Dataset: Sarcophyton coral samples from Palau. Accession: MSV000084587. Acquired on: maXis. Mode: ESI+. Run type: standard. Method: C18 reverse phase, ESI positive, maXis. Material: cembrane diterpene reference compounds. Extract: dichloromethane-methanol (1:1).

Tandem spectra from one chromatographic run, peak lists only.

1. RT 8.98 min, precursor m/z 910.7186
Major, above 10% of base peak: [104.0760	910.7191]
Minor, below 10%: [85.0676	132.0757	140.0438	207.9862	284.8021	341.1508	346.7909	381.2908	435.2056	451.2531	537.5131	568.2760	570.2579	575.2752	667.6035	668.6040	741.5433	825.5167	908.5803	908.7021]

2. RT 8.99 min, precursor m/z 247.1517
Major, above 10% of base peak: [124.0589	125.0633	148.0597	165.0914]
Minor, below 10%: [83.0275	107.0306	118.9411	135.9458	136.9588	144.9418]

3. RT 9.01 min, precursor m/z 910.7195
Major, above 10% of base peak: [104.0768	910.7161]
Minor, below 10%: [123.0135	132.0733	178.0800	191.0826	207.9840	267.1085	278.0822	284.8021	346.7818	362.2682	365.1563	451.2471	452.2549	575.2741	667.5997	668.6014	723.5781	770.6140	907.6066	908.7043]

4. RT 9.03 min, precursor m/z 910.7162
Major, above 10% of base peak: [104.0759	910.7186]
Minor, below 10%: [132.0750	162.8863	230.9198	253.0878	267.1013	284.8006	300.7898	323.1377	324.7971	327.1303	339.1820	352.7937	451.2487	568.2681	667.5994	668.6086	669.6182	908.5278	908.5695	908.7304]

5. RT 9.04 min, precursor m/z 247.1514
Major, above 10% of base peak: [107.0292	124.0593	148.0607	165.0895]
Minor, below 10%: [83.0259	125.0617	137.9470	154.9501	162.0769	164.0576	189.0941	210.9029]

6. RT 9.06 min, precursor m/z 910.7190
Major, above 10% of base peak: [104.0756	910.7192]
Minor, below 10%: [123.0127	132.0748	183.1907	207.9751	215.0009	230.1200	232.1967	339.1231	381.1816	446.7046	451.2471	568.2884	575.2730	667.6138	668.6010	821.5487	827.5449	908.7100]

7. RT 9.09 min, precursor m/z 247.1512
Major, above 10% of base peak: [124.0590	125.0623	148.0617]
Minor, below 10%: [83.0272	107.0313	165.0934	192.8905]

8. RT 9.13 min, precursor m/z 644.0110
Major, above 10% of base peak: [153.0306	262.2393	263.2412	280.2492	500.4817	501.4821	502.4969	518.4899	519.4928	520.5118	521.4968	641.4133	644.0133]
Minor, below 10%: [209.0566	264.2520	284.8013	329.1467	339.1880	346.7855	443.3062	641.5171	642.4223]

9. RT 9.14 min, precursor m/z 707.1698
Major, above 10% of base peak: [707.1713]
Minor, below 10%: [123.0134	181.1033	184.8702	249.1283	269.8510	309.1163	313.2628	326.2072	344.7562	444.2991	446.7066	644.0143	705.4695]

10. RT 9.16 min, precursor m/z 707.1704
Major, above 10% of base peak: [707.1710]
Minor, below 10%: [73.0117	223.0460]

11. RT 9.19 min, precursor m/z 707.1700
Major, above 10% of base peak: [707.1705]
Minor, below 10%: [90.9445	184.8668	193.0599	237.0957	239.0764	249.1259	267.1057	281.1169	284.8033	285.9992	329.1406	342.7595	346.7764	355.0635	357.0567	453.2404	644.0206	705.3666	705.5314]

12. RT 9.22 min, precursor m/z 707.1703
Major, above 10% of base peak: [707.1693]
Minor, below 10%: [164.8975	184.8702	200.9302	233.0598	284.8033	285.7974	286.9991	291.1425	294.2734	329.1519	337.1504	339.1882	342.7586	369.1964	423.1974	438.8453	644.0095	663.4566	704.8123	705.5207]

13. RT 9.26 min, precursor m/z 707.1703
Major, above 10% of base peak: [707.1702]
Minor, below 10%: [149.0362	183.0435	184.8674	200.9274	209.0579	226.9315	237.0962	284.8055	285.7971	293.1306	311.1474	317.2041	339.1823	369.1830	393.1849	437.2002	507.1858	644.0175	663.4686	705.4504]

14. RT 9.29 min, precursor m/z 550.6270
Major, above 10% of base peak: [550.6272]
Minor, below 10%: [123.0122	123.0518	160.0137	163.0504	163.1231	177.0683	179.0482	184.8669	195.0789	199.1287	209.0579	235.1156	293.0856	293.1174	296.2478	296.3193	305.1967	329.2421	373.1838	487.3403	547.3492]

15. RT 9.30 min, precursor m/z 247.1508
Major, above 10% of base peak: [124.0588	148.0621	165.0923]
Minor, below 10%: [107.0304	123.0914	163.0647	166.0954	175.9830	189.0917	209.1165]

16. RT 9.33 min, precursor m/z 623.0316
Major, above 10% of base peak: [331.9429	393.9627	413.9699	415.9669	455.9839	475.9904	477.9849	540.0035	541.0056	558.0142	623.0317]
Minor, below 10%: [289.9292	290.9143	291.9247	349.9545	351.9522	353.9485	457.9787	478.9866]

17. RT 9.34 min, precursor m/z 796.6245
Major, above 10% of base peak: [184.0526	796.6195]
Minor, below 10%: [86.0618	124.9756	128.1151	137.0325	146.9560	185.0566	284.7973	383.3542	510.3896	589.5588	591.5707	592.5718	735.5350	736.5322	737.5451	738.5530	739.5505	779.6537	793.6526	794.6628]

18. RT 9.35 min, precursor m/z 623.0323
Major, above 10% of base peak: [393.9638	415.9658	455.9815	475.9902	477.9850	540.0044	558.0156	623.0319]
Minor, below 10%: [289.9318	291.9267	331.9422	351.9525	373.9525	395.9603	413.9706	457.9806	478.9854	541.0066]

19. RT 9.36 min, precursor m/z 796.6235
Major, above 10% of base peak: [184.0521	737.5481	796.6201]
Minor, below 10%: [124.9732	128.1165	146.9562	185.0562	284.8005	371.2456	437.1785	591.5695	592.5742	611.5367	613.5499	735.5355	736.5417	738.5504	739.5490	793.5305	793.6585	794.5998	794.6636]

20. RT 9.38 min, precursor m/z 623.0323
Major, above 10% of base peak: [393.9647	413.9682	415.9653	455.9833	475.9906	477.9858	540.0043	558.0161	623.0320]
Minor, below 10%: [289.9320	311.9357	331.9442	351.9508	457.9789	478.9858	541.0068]

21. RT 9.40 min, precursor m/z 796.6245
Major, above 10% of base peak: [184.0522	796.6199]
Minor, below 10%: [86.0630	124.9718	146.9609	185.0586	284.8034	371.2436	383.3585	437.1886	591.5734	595.5324	611.5374	613.5453	735.5381	737.5566	738.5515	792.6793	793.5346	793.6569	794.6024	794.6658]

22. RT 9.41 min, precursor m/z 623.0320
Major, above 10% of base peak: [331.9452	393.9636	413.9708	415.9672	455.9831	475.9899	477.9857	540.0044	541.0077	558.0154	623.0318]
Minor, below 10%: [289.9319	290.9164	291.9273	351.9502	395.9612	457.9805	478.9863]

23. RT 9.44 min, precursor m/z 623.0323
Major, above 10% of base peak: [393.9637	413.9708	415.9661	455.9837	475.9905	477.9850	540.0031	558.0144	623.0314]
Minor, below 10%: [289.9296	331.9448	351.9535	353.9485	457.9819	478.9853	541.0046]

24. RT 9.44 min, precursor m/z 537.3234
Major, above 10% of base peak: [253.0270	282.2684	309.0931	310.0960	317.2023	365.1594	366.1626	421.2216	499.2703	500.2741]
Minor, below 10%: [147.0930	175.0899	184.8695	254.0307	256.2492	284.8024	299.1898	327.1042	339.1821	383.1689	422.2282	517.2779]

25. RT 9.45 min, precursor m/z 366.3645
Major, above 10% of base peak: [79.0228	83.0491	85.0665	93.0389	95.0522	97.0711	110.9758	111.0869	123.0149	125.0661	137.0732	154.0998	163.1214	179.0439	184.8704	185.8673	209.0578	221.0999	240.2155	305.1237	310.1707	366.3655]

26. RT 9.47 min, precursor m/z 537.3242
Major, above 10% of base peak: [175.0912	253.0273	256.2503	282.2683	283.2591	309.0945	310.0949	365.1593	366.1630	421.2219	499.2704	500.2740]
Minor, below 10%: [184.8701	237.0940	311.2867	327.1021	339.1837	367.1628	383.1690	477.2902	497.2793	535.2732]

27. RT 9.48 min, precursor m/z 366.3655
Major, above 10% of base peak: [97.0340	103.9769	123.0130	123.0881	137.0314	149.0329	181.0647	184.8665	221.1030	237.0932	284.2857	295.1367	308.1451	321.1542	364.1675	366.3612]

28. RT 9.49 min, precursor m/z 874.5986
Major, above 10% of base peak: [207.9793	667.6047	668.6041	787.5672	874.6009]
Minor, below 10%: [85.0661	99.0859	169.1735	184.0523	208.9820	209.9834	338.3391	429.2651	587.5344	669.6116	686.6196	689.5876	690.5795	707.6066	788.5687	871.7365	872.7485]

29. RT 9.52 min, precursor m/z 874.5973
Major, above 10% of base peak: [207.9796	667.6017	668.6047	787.5623	874.5987]
Minor, below 10%: [71.0493	85.0672	99.0860	120.9387	127.1198	135.0905	184.0514	208.9841	253.2763	338.3369	669.6162	685.6285	686.6113	689.5896	788.5615	871.7568	872.7480]

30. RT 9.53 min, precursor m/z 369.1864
Major, above 10% of base peak: [80.9121	90.9427	121.0727	123.0134	123.0911	137.0316	163.0507	184.8703	185.8681	195.0800	197.0582	223.0745	237.0892	277.1221]

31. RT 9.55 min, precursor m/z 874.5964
Major, above 10% of base peak: [207.9796	667.6038	668.6069	787.5623	874.5995]
Minor, below 10%: [71.0490	120.9376	184.0538	189.9660	208.9841	338.3286	339.3300	429.2716	669.6097	685.6154	686.6119	689.5922	690.5831	707.6055	788.5651	871.7382	872.7390]

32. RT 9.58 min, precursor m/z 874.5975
Major, above 10% of base peak: [207.9802	667.6025	668.6081	689.5854	787.5704	874.5987]
Minor, below 10%: [71.0502	120.9381	189.9692	208.9833	253.2772	309.3069	338.3318	369.7890	437.1992	669.6094	686.6185	690.5894	691.6019	788.5679	789.5715	872.7501]

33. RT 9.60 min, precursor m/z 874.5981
Major, above 10% of base peak: [207.9800	667.6021	668.6063	787.5691	874.6017]
Minor, below 10%: [85.0669	99.0870	120.9389	169.1748	208.9793	226.9346	253.2742	669.5975	669.6395	686.6278	689.5802	690.5846	707.5875	788.5649	871.7092	871.7427	872.7417]

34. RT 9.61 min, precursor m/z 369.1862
Major, above 10% of base peak: [158.9849	177.0709	181.0636	184.8675	195.0684	197.0603	223.0770	237.0914	239.0774	291.1149	311.1297	366.3078	367.1978	367.3731]

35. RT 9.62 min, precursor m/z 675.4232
Major, above 10% of base peak: [675.4244]
Minor, below 10%: [107.9373	123.0114	184.8675	198.0638	235.1130	284.7968	291.1370	302.8134	340.1878	341.1522	342.7613	355.1737	357.1992	383.3602	389.1809	405.2206	672.5209	672.5901	673.3901	673.4557	673.5335]

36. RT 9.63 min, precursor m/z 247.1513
Major, above 10% of base peak: [124.0595	148.0617	165.0892]
Minor, below 10%: [73.9184	83.0254	88.9651	125.0621	189.0959	206.1253]

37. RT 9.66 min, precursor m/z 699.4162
Major, above 10% of base peak: [495.2567	699.4173]
Minor, below 10%: [83.0514	119.0570	137.0322	158.9404	175.0567	181.0602	184.8681	211.0761	216.9011	277.1311	284.8001	285.1185	285.8068	311.2693	341.1425	365.1833	369.1932	409.3789	437.1946	496.2626]

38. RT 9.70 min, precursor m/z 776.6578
Major, above 10% of base peak: [184.0530	776.6600]
Minor, below 10%: [124.9718	149.1080	181.0670	185.0569	223.0477	284.7979	301.0516	355.0602	356.0610	359.0195	371.0907	373.0947	381.1755	383.3547	429.0825	437.1838	758.6517	773.5969	773.6362	774.6403]

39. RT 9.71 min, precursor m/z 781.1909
Major, above 10% of base peak: [781.1903]
Minor, below 10%: [184.0531	223.0450	299.0486	301.0474	343.0096	352.7966	355.0585	356.0659	357.0588	359.0543	371.0937	431.0807	437.1908	447.2874	723.5334	724.5327	777.6584	778.6721	779.5254]

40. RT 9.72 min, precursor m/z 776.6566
Major, above 10% of base peak: [184.0529	355.0604	776.6554]
Minor, below 10%: [124.9723	185.0561	223.0458	224.0446	282.0401	284.9973	297.0705	299.0512	341.0153	356.0619	357.0612	359.0181	360.0172	371.0913	373.0843	383.3562	429.0840	430.0811	774.6396]

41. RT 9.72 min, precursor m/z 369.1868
Major, above 10% of base peak: [95.0176	135.0918	137.0302	159.0144	165.0638	179.0450	179.0828	181.0591	184.8679	193.0720	195.0429	221.0962	237.0912	283.2484	367.1658	367.2083]

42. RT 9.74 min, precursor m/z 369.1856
Major, above 10% of base peak: [115.0251	123.0141	124.9981	177.0685	181.0607	183.0399	184.8705	197.0612	237.0933	249.1367	311.1716	367.1697	367.2032]

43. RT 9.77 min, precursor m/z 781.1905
Major, above 10% of base peak: [781.1891]
Minor, below 10%: [123.0159	133.0771	155.0454	184.0525	186.0546	191.1231	237.0957	285.8061	343.1653	369.1742	383.3632	437.1953	723.5278	736.6817	759.6564	777.5683	777.6579	778.6335	778.6796	779.5107	779.6705]

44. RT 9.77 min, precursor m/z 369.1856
Major, above 10% of base peak: [121.0344	123.0150	123.0532	177.0665	179.0454	179.0792	181.0657	184.8685	195.0437	204.0410	209.0554	223.0810	235.1125	237.0972	253.0914	284.9926	295.1385	309.1299	324.3185	337.1603	367.1623	367.2144]

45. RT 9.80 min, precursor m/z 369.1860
Major, above 10% of base peak: [145.0730	165.0304	181.0609	183.0405	184.8699	197.1016	211.0635	237.0918	251.1079	283.2543	309.1259	367.1579	367.1993]

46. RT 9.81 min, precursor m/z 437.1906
Major, above 10% of base peak: [184.8669	437.1887]
Minor, below 10%: [150.0390	163.0497	177.0690	179.0480	181.0628	190.1136	191.0470	193.0656	195.0790	207.0807	237.0942	263.0781	265.0919	267.1021	303.1075	377.2418	379.1656	435.2000	435.2288	435.3009]

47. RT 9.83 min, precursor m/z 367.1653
Major, above 10% of base peak: [105.0418	109.0411	124.0190	135.0520	137.0311	163.0514	179.0469	181.0649	183.0427	184.8685	193.0676	209.0620	221.0980	223.0760	237.0883	307.1397	311.1381	324.3540	365.1467	365.1782]

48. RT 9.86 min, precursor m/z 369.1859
Major, above 10% of base peak: [109.0711	119.0552	123.0142	123.0530	177.0689	179.0450	179.0849	181.0590	183.0431	184.8681	195.0805	197.0947	205.0663	209.0635	221.0953	223.0740	249.0940	311.1782	367.1716	369.1889]

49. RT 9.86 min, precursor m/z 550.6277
Major, above 10% of base peak: [550.6270]
Minor, below 10%: [149.0682	177.0690	185.8699	209.0648	211.0777	216.9094	221.0625	249.0956	269.1282	281.0880	281.1175	296.3210	298.3333	307.1041	307.1385	323.1350	335.1489	547.2968	547.3403	548.3610	548.5995]

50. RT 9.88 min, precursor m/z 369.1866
Major, above 10% of base peak: [121.0343	123.0127	159.0939	181.0618	184.8667	197.0582	197.0959	209.0611	219.0844	223.0819	225.0551	237.0923	238.1054	239.1134	255.1027	261.1327	284.2596	309.1479	367.1282	367.1659	367.2087]

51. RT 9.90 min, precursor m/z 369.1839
Major, above 10% of base peak: [101.0289	123.0123	123.0511	124.9936	165.0638	179.0828	181.0607	184.8680	197.0605	209.0605	223.0760	237.0916	255.1041	266.9826	284.9924	309.1124	313.1086	331.1722	367.1966]

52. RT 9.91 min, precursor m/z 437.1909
Major, above 10% of base peak: [184.8662	435.2039	437.1874]
Minor, below 10%: [121.0325	123.0120	163.0533	181.0607	193.0648	195.0759	223.0765	237.0976	249.1297	266.0920	303.1075	321.1505	349.1821	376.2094	379.1634	379.1929	391.2111	435.1696	435.2780]

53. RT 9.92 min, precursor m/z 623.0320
Major, above 10% of base peak: [393.9634	413.9713	415.9669	455.9827	475.9890	477.9871	540.0043	558.0143	623.0319]
Minor, below 10%: [125.9645	269.9233	289.9318	329.9507	331.9434	351.9509	353.9484	373.9547	457.9784	541.0067]

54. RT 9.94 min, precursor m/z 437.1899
Major, above 10% of base peak: [184.8660	209.0586	267.1045	437.1877]
Minor, below 10%: [121.0332	123.0144	193.0618	217.0662	221.0997	235.1175	237.0926	249.1011	251.0725	252.8639	253.0886	323.1581	349.1456	349.2077	377.1893	435.1913	435.2228]

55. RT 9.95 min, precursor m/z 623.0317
Major, above 10% of base peak: [393.9646	413.9689	415.9662	455.9836	475.9911	477.9844	540.0041	558.0146	623.0325]
Minor, below 10%: [125.9643	269.9248	287.9344	289.9314	331.9439	351.9525	353.9496	354.9365	373.9584	395.9587	457.9807	478.9820	541.0062]

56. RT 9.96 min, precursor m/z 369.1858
Major, above 10% of base peak: [107.9389	122.0041	123.0134	181.0622	183.0378	184.8680	185.0520	204.0427	209.0559	223.0773	231.0820	237.0930	238.0936	255.1006	279.1052	307.1438	367.1337	367.1624	367.1943]

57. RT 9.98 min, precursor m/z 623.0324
Major, above 10% of base peak: [393.9617	413.9712	455.9842	475.9898	477.9859	540.0033	541.0067	558.0153	623.0328]
Minor, below 10%: [269.9228	287.9328	289.9313	311.9362	331.9428	333.9405	351.9507	395.9561	415.9636	457.9796	478.9839]

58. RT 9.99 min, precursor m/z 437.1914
Major, above 10% of base peak: [435.2305	437.1909]
Minor, below 10%: [107.9358	113.0294	163.0510	181.0638	184.8657	193.0624	209.0633	235.1184	237.0922	249.0938	252.8600	265.1277	267.0680	277.1224	307.1413	323.2025	377.1850	419.2303	435.1647	435.3071]

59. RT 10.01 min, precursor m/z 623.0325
Major, above 10% of base peak: [331.9440	393.9638	413.9684	415.9659	455.9839	475.9908	477.9857	540.0036	558.0153	623.0313]
Minor, below 10%: [125.9626	269.9246	287.9334	289.9303	290.9176	329.9514	351.9503	353.9461	373.9583	457.9804	541.0135	559.0217]

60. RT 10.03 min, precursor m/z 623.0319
Major, above 10% of base peak: [331.9440	393.9641	413.9706	415.9661	455.9839	475.9910	477.9843	540.0032	541.0090	558.0146	623.0322]
Minor, below 10%: [125.9632	248.9645	289.9302	291.9264	311.9370	351.9504	395.9621	457.9824]

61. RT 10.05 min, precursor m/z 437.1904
Major, above 10% of base peak: [181.0635	437.1884]
Minor, below 10%: [123.0136	169.0283	179.0474	184.8681	193.0640	219.0835	221.0584	223.0765	233.0606	265.1683	293.1304	293.1543	303.1094	307.1407	321.1304	349.1559	379.1600	379.2010	435.1911	435.2248]

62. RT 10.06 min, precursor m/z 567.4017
Major, above 10% of base peak: [123.0527	127.0471	161.0749	171.0941	177.1063	189.1062	237.0908	281.2841	282.2655	299.1829	299.2935	310.2979	311.3042	317.1977	318.2060	327.3295	339.1382	339.1832	564.6108	565.2985	565.6069	567.3983]

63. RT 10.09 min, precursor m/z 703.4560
Major, above 10% of base peak: [703.4576]
Minor, below 10%: [119.0543	123.0121	179.0469	184.8691	193.0636	205.0672	239.0720	255.1036	255.2013	311.2591	319.1799	351.1740	353.1527	355.0640	371.2071	437.1855	503.4083	700.5549	701.3770	701.4505	701.5682]
